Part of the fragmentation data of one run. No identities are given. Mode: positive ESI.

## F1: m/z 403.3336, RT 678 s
> 133.063|771
> 135.001|898
> 235.092|733
> 255.165|658
> 260.181|759
> 317.210|999
> 337.158|683
> 345.224|822
> 347.201|670
> 401.301|911

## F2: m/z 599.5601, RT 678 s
> 141.095|321
> 158.966|648
> 226.948|775
> 473.117|369
> 480.274|315
> 486.409|333
> 596.384|587
> 596.511|496
> 597.340|763
> 597.526|999

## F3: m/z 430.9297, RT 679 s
> 158.963|706
> 192.141|101
> 217.136|97
> 226.951|999
> 227.954|110
> 318.234|108
> 346.279|108
> 429.246|131
> 429.293|383
> 429.320|203

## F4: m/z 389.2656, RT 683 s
> 149.036|510
> 177.086|586
> 203.104|771
> 215.119|521
> 221.124|478
> 235.128|999
> 303.236|510
> 317.194|489
> 361.149|608
> 387.235|706

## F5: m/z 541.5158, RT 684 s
> 221.115|611
> 269.208|588
> 282.315|722
> 282.342|621
> 446.269|566
> 483.384|588
> 495.275|566
> 523.282|588
> 539.480|699
> 539.598|999

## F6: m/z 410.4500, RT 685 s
> 123.120|244
> 125.031|208
> 158.154|999
> 158.177|212
> 159.157|646
> 172.173|253
> 183.069|194
> 206.174|203
> 242.253|194
> 345.242|203

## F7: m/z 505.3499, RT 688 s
> 123.117|361
> 333.236|348
> 346.240|471
> 355.145|380
> 375.256|355
> 502.393|387
> 503.231|419
> 503.317|999
> 503.413|529
> 503.467|464

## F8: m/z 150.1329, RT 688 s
> 105.049|416
> 106.063|601
> 107.076|379
> 120.082|500
> 121.076|462
> 123.958|472
> 132.084|407
> 133.075|564
> 134.082|379
> 135.103|999

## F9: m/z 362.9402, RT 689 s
> 90.976|218
> 150.063|113
> 158.964|439
> 226.951|218
> 251.155|120
> 296.152|120
> 303.195|115
> 361.188|277
> 361.232|764
> 361.271|999

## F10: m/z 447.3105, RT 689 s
> 107.963|307
> 123.038|307
> 217.869|325
> 307.158|500
> 381.190|385
> 391.315|446
> 445.246|469
> 445.253|999
> 445.323|825
> 445.362|656

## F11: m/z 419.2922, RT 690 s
> 128.042|340
> 191.071|333
> 207.060|333
> 235.128|340
> 303.190|340
> 357.236|340
> 359.167|347
> 361.205|447
> 417.273|999
> 417.352|340

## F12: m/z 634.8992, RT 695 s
> 97.107|96
> 158.963|269
> 179.081|84
> 226.952|999
> 227.949|83
> 230.162|86
> 362.929|117
> 477.363|86
> 620.937|90
> 631.547|174

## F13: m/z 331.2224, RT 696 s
> 123.082|777
> 156.071|740
> 172.087|777
> 184.118|610
> 218.928|999
> 233.207|832
> 248.922|906
> 263.120|684
> 289.216|740
> 329.159|666

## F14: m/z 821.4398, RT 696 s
> 157.098|163
> 226.951|204
> 430.915|232
> 474.953|160
> 685.435|999
> 686.436|626
> 687.113|163
> 687.440|326
> 818.657|222
> 819.639|172

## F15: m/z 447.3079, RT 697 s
> 193.088|360
> 233.116|411
> 234.128|354
> 235.125|449
> 331.162|386
> 381.151|373
> 389.302|430
> 445.272|556
> 445.317|727
> 445.363|999

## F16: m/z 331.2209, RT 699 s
> 93.066|796
> 107.083|660
> 147.105|644
> 149.128|897
> 173.104|779
> 218.904|728
> 261.151|694
> 263.126|948
> 273.121|999
> 314.276|711

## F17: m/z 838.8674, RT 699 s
> 158.963|130
> 173.114|179
> 226.949|411
> 294.937|186
> 355.066|128
> 362.928|437
> 364.928|158
> 430.914|999
> 498.900|146
> 566.890|267

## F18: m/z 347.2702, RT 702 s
> 63.962|448
> 101.109|666
> 123.076|586
> 149.065|539
> 163.144|448
> 201.093|655
> 208.076|586
> 249.107|471
> 259.158|459
> 345.161|999

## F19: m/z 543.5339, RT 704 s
> 123.118|540
> 209.114|549
> 243.053|520
> 405.223|540
> 485.356|699
> 511.832|530
> 540.399|649
> 541.313|549
> 541.414|549
> 541.464|999

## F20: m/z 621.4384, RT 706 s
> 97.101|999
> 211.098|693
> 216.922|781
> 226.949|722
> 262.729|623
> 282.314|851
> 520.589|643
> 618.503|623
> 619.405|930
> 619.497|614

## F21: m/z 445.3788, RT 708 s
> 100.959|455
> 151.106|495
> 158.971|485
> 227.089|455
> 266.115|455
> 331.155|514
> 335.176|524
> 388.291|465
> 399.245|455
> 443.348|999

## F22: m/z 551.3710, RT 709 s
> 127.997|269
> 137.102|286
> 195.098|331
> 226.962|365
> 254.283|656
> 282.316|999
> 425.216|393
> 548.317|281
> 548.353|365
> 549.357|746

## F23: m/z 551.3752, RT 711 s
> 179.113|327
> 207.103|358
> 254.280|999
> 268.296|465
> 275.213|396
> 282.313|754
> 422.759|352
> 492.550|421
> 548.345|459
> 549.366|641

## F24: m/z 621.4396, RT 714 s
> 123.122|465
> 130.161|456
> 226.950|999
> 263.204|465
> 335.183|827
> 459.385|474
> 619.401|603
> 619.477|869
> 619.516|930
> 619.737|620

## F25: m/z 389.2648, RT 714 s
> 109.098|486
> 161.098|504
> 177.088|467
> 191.148|430
> 219.874|542
> 287.165|430
> 291.155|439
> 331.262|448
> 341.200|504
> 387.233|999

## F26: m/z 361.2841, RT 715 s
> 49.938|483
> 90.974|356
> 158.860|347
> 158.966|999
> 168.079|330
> 188.983|330
> 301.134|339
> 305.211|372
> 307.157|330
> 359.196|347

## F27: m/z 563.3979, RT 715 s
> 90.978|124
> 158.964|424
> 167.071|124
> 226.950|999
> 282.312|283
> 427.318|138
> 521.589|158
> 560.493|132
> 561.375|179
> 561.407|181

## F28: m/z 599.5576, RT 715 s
> 226.949|999
> 254.288|500
> 257.117|500
> 265.115|490
> 424.246|480
> 489.076|567
> 492.541|663
> 579.606|643
> 596.389|701
> 597.480|990

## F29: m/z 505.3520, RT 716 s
> 207.138|532
> 233.115|525
> 241.114|627
> 277.136|540
> 305.206|547
> 503.284|999
> 503.316|744
> 503.358|868
> 503.377|671
> 503.397|729

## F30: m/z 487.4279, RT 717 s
> 95.084|432
> 116.055|449
> 287.168|500
> 293.213|440
> 334.294|457
> 401.327|660
> 431.269|483
> 485.344|584
> 485.387|999
> 485.583|491

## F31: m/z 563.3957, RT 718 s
> 158.963|462
> 226.950|999
> 268.305|238
> 282.315|386
> 501.392|249
> 510.574|330
> 561.319|190
> 561.354|200
> 561.455|218
> 561.879|211

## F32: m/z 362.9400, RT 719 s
> 121.972|127
> 158.964|515
> 226.952|347
> 227.026|129
> 233.115|131
> 339.951|127
> 361.125|131
> 361.188|197
> 361.230|726
> 361.270|999

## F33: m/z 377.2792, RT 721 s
> 45.906|214
> 106.951|327
> 107.043|201
> 123.119|244
> 219.134|196
> 223.096|240
> 251.126|214
> 287.198|218
> 303.186|209
> 375.241|999

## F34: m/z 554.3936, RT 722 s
> 216.921|359
> 226.954|363
> 254.289|324
> 282.313|304
> 283.318|308
> 489.354|320
> 534.558|308
> 551.348|999
> 552.358|402
> 552.604|308

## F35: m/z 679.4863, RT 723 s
> 97.071|314
> 217.158|325
> 226.953|479
> 342.720|382
> 355.079|468
> 418.999|337
> 551.317|365
> 552.347|423
> 663.452|999
> 677.439|588

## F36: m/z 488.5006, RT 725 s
> 240.264|295
> 256.265|310
> 280.298|685
> 294.318|244
> 296.296|999
> 297.292|299
> 333.329|288
> 352.347|237
> 443.309|277
> 470.464|467

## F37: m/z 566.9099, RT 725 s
> 158.961|421
> 159.971|67
> 226.951|999
> 282.315|72
> 284.288|68
> 520.582|81
> 563.371|96
> 564.363|103
> 564.605|83
> 565.356|94

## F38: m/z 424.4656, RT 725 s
> 108.142|266
> 135.116|291
> 172.171|753
> 200.195|999
> 214.215|266
> 228.233|467
> 256.307|326
> 281.252|321
> 385.186|271
> 422.245|301

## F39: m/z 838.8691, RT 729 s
> 226.951|636
> 227.954|219
> 235.135|262
> 362.928|679
> 430.913|999
> 431.925|187
> 432.911|190
> 498.903|347
> 566.894|182
> 834.601|214

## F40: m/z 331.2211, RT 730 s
> 123.087|716
> 123.122|683
> 204.073|632
> 213.020|749
> 227.108|666
> 240.263|616
> 261.126|799
> 276.167|599
> 281.925|666
> 329.188|999

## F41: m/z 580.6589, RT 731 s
> 113.071|297
> 175.013|264
> 226.951|448
> 254.284|773
> 265.149|259
> 271.329|264
> 282.315|999
> 283.319|368
> 577.385|391
> 578.377|302

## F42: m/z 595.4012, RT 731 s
> 126.135|646
> 127.076|658
> 226.951|999
> 254.285|987
> 280.313|646
> 282.318|764
> 283.315|799
> 303.115|646
> 492.554|846
> 578.614|799

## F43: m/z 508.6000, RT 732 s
> 203.034|301
> 254.282|326
> 259.177|321
> 267.162|291
> 390.314|306
> 406.334|246
> 478.505|296
> 505.336|999
> 506.338|542
> 506.423|391

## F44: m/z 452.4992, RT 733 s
> 228.231|999
> 248.171|455
> 256.269|631
> 271.094|473
> 288.276|500
> 327.258|455
> 361.293|455
> 385.289|455
> 391.242|517
> 436.473|596

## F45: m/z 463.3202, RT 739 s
> 158.964|830
> 255.187|574
> 403.313|692
> 443.344|762
> 460.367|732
> 461.179|771
> 461.219|672
> 461.264|930
> 461.315|999
> 461.354|860

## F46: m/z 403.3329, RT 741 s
> 119.092|550
> 134.999|696
> 166.971|572
> 235.136|550
> 249.108|527
> 331.204|999
> 332.219|516
> 345.198|584
> 373.214|539
> 401.284|550

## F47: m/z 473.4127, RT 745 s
> 117.061|406
> 129.959|390
> 172.115|999
> 226.951|460
> 249.933|453
> 333.211|421
> 405.216|382
> 411.755|406
> 415.245|726
> 471.355|429

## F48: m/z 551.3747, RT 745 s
> 226.249|605
> 254.286|692
> 282.158|500
> 282.315|921
> 419.318|596
> 464.526|885
> 520.336|509
> 533.094|509
> 549.364|999
> 549.840|552

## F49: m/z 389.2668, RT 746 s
> 132.984|999
> 135.823|463
> 273.134|564
> 301.134|490
> 313.177|463
> 331.254|629
> 333.163|528
> 360.754|481
> 387.176|537
> 387.227|721

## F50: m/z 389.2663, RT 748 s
> 223.135|869
> 235.127|999
> 254.116|912
> 260.174|695
> 261.160|884
> 263.084|710
> 276.135|797
> 329.165|941
> 387.234|826
> 387.285|739

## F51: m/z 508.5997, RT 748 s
> 109.101|300
> 139.068|232
> 164.090|236
> 258.280|268
> 319.217|254
> 464.518|418
> 465.518|245
> 505.334|867
> 506.269|395
> 506.335|999

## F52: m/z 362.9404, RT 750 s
> 90.977|264
> 123.040|137
> 158.966|428
> 178.091|96
> 226.950|314
> 227.020|135
> 295.162|101
> 361.179|182
> 361.231|307
> 361.269|999

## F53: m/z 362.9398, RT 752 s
> 111.080|166
> 158.963|865
> 159.981|169
> 164.075|154
> 226.949|399
> 249.110|221
> 301.143|210
> 361.155|282
> 361.234|699
> 361.275|999

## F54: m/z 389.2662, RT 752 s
> 111.118|832
> 127.075|782
> 178.990|932
> 182.999|849
> 192.118|932
> 239.245|882
> 287.148|966
> 292.158|782
> 387.211|832
> 387.243|999

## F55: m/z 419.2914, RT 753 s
> 113.065|398
> 161.142|390
> 264.164|390
> 291.220|382
> 293.134|460
> 331.075|421
> 359.206|414
> 359.270|421
> 361.312|429
> 417.296|999

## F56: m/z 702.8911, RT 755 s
> 158.968|263
> 226.953|746
> 294.940|272
> 362.926|999
> 363.929|381
> 430.913|880
> 431.928|301
> 498.899|371
> 699.570|317
> 700.609|323

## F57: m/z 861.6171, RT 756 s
> 123.038|886
> 123.093|924
> 201.242|980
> 221.115|848
> 321.212|829
> 421.272|961
> 425.350|999
> 432.146|867
> 447.873|848
> 474.329|848

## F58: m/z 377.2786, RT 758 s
> 123.038|411
> 139.120|282
> 175.951|276
> 184.980|276
> 205.077|288
> 221.115|306
> 277.169|288
> 321.207|294
> 375.216|341
> 375.243|999

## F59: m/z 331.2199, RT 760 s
> 119.083|726
> 133.107|999
> 165.197|817
> 179.107|976
> 229.122|908
> 240.275|840
> 275.152|726
> 277.100|704
> 286.144|953
> 314.164|749

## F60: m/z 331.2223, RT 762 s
> 108.020|622
> 135.047|593
> 174.127|666
> 198.126|709
> 201.141|593
> 225.111|695
> 236.216|999
> 271.093|622
> 301.160|622
> 313.194|753

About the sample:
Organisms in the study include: Acropora, Porites
Acquired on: maXis
Sample: setting: Starbuck island; material: coral or algae tissue disc; transect sample: D; extract: 70% methanol; method: maXis qTOF positive mode
Project: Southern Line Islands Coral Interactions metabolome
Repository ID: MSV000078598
